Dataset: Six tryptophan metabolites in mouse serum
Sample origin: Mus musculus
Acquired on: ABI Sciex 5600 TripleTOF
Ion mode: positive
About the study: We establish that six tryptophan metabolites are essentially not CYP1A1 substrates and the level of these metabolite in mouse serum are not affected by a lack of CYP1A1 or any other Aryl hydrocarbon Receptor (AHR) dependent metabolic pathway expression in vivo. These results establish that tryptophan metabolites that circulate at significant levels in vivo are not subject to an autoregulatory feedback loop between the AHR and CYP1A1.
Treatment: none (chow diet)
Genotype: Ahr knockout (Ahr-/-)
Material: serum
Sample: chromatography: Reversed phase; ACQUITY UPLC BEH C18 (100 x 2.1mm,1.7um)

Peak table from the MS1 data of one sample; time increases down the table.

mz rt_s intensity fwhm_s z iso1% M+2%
61.039 572 2.1e2 161 - - -
253.142 575 6.6e2 18 - - -
235.132 575 1.4e2 18 - - -
381.187 578 2.9e2 13 - - -
618.216 578 2.6e2 36 - - -
113.962 578 2.3e2 10 - - -
124.086 578 1.8e2 57 - - -
299.124 580 1.2e3 21 - - -
814.409 580 1.0e3 21 - - -
317.090 580 9.8e2 18 - - -
820.420 580 8.9e2 16 - - -
577.249 580 8.8e2 23 - - -
832.377 580 8.2e2 10 - - -
818.413 580 7.9e2 34 - - -
333.887 580 7.7e2 18 - - -
576.251 580 6.9e2 16 - - -
288.039 580 6.6e2 18 - - -
319.085 580 5.0e2 18 - - -
207.137 580 4.2e2 16 - - -
414.183 580 3.6e2 21 - - -
799.385 580 2.6e2 16 - - -
810.382 580 2.6e2 13 - - -
290.329 580 2.2e2 21 - - -
158.961 583 1.0e3 98 - - -
263.126 583 5.9e2 8 - - -
553.241 583 4.3e2 18 - - -
713.425 583 4.1e2 16 - - -
223.131 583 2.8e2 31 - - -
307.151 583 2.7e2 31 - - -
108.080 583 1.1e2 47 - - -
552.231 585 7.2e2 31 - - -
568.201 585 5.5e2 36 - - -
532.738 585 1.4e2 28 - - -
305.196 588 1.2e3 13 - - -
608.222 588 6.5e2 16 - - -
611.232 588 6.2e2 18 - - -
551.339 588 6.1e2 21 1 55 -
381.556 588 3.9e2 18 - - -
332.434 588 3.3e2 18 - - -
798.387 588 2.5e2 13 - - -
275.599 588 1.6e2 23 - - -
195.101 588 1.4e2 23 - - -
316.088 591 6.3e2 16 - - -
460.252 591 5.5e2 28 - - -
613.225 591 4.9e2 16 - - -
461.271 591 4.0e2 16 - - -
757.452 591 2.9e2 10 - - -
581.930 591 2.8e2 16 - - -
322.222 591 2.5e2 10 - - -
341.159 591 1.6e2 34 - - -
123.080 591 1.6e2 21 - - -
284.100 591 1.6e2 18 - - -
193.123 591 1.1e2 36 - - -
351.257 593 9.4e2 18 - - -
595.366 593 7.3e2 23 1 26 -
932.071 593 6.1e2 13 - - -
275.124 593 1.9e2 21 - - -
186.221 593 1.0e2 34 - - -
413.180 596 8.2e2 26 - - -
373.185 596 5.7e2 13 - - -
343.152 596 5.3e2 21 - - -
932.171 596 3.3e2 23 - - -
279.095 596 2.0e2 21 - - -
186.956 596 1.7e2 28 - - -
522.285 598 1.1e3 13 1 32 -
389.251 598 3.9e2 21 - - -
124.965 598 2.8e2 65 - - -
505.298 598 2.5e2 10 - - -
126.963 598 2.4e2 26 - - -
171.100 598 2.3e2 18 - - -
113.961 598 1.7e2 18 - - -
366.140 598 1.5e2 18 - - -
639.394 601 5.1e2 18 - - -
355.263 601 4.4e2 26 - - -
544.269 601 4.4e2 10 - - -
569.207 601 3.7e2 16 - - -
331.193 601 2.9e2 13 - - -
190.933 601 1.8e2 26 - - -
500.303 604 1.2e3 16 - - -
567.194 604 9.0e2 16 - - -
275.097 604 2.9e2 34 - - -
518.252 604 2.4e2 16 - - -
683.253 606 3.7e2 21 - - -
141.958 606 1.3e2 21 - - -
683.418 609 3.7e2 16 1 42 -
209.117 609 2.9e2 16 - - -
977.474 609 2.1e2 18 - - -
846.244 611 8.6e2 10 - - -
932.366 611 7.7e2 8 - - -
425.168 611 6.5e2 8 - - -
932.264 611 4.4e2 21 - - -
981.797 611 3.8e2 28 - - -
353.201 611 3.0e2 13 - - -
986.494 611 3.0e2 10 - - -
217.106 611 1.7e2 65 - - -
297.167 611 1.5e2 16 - - -
84.994 611 1.3e2 21 - - -
56.011 611 1.2e2 36 - - -
315.134 614 3.7e2 23 - - -
950.359 614 2.9e2 10 - - -
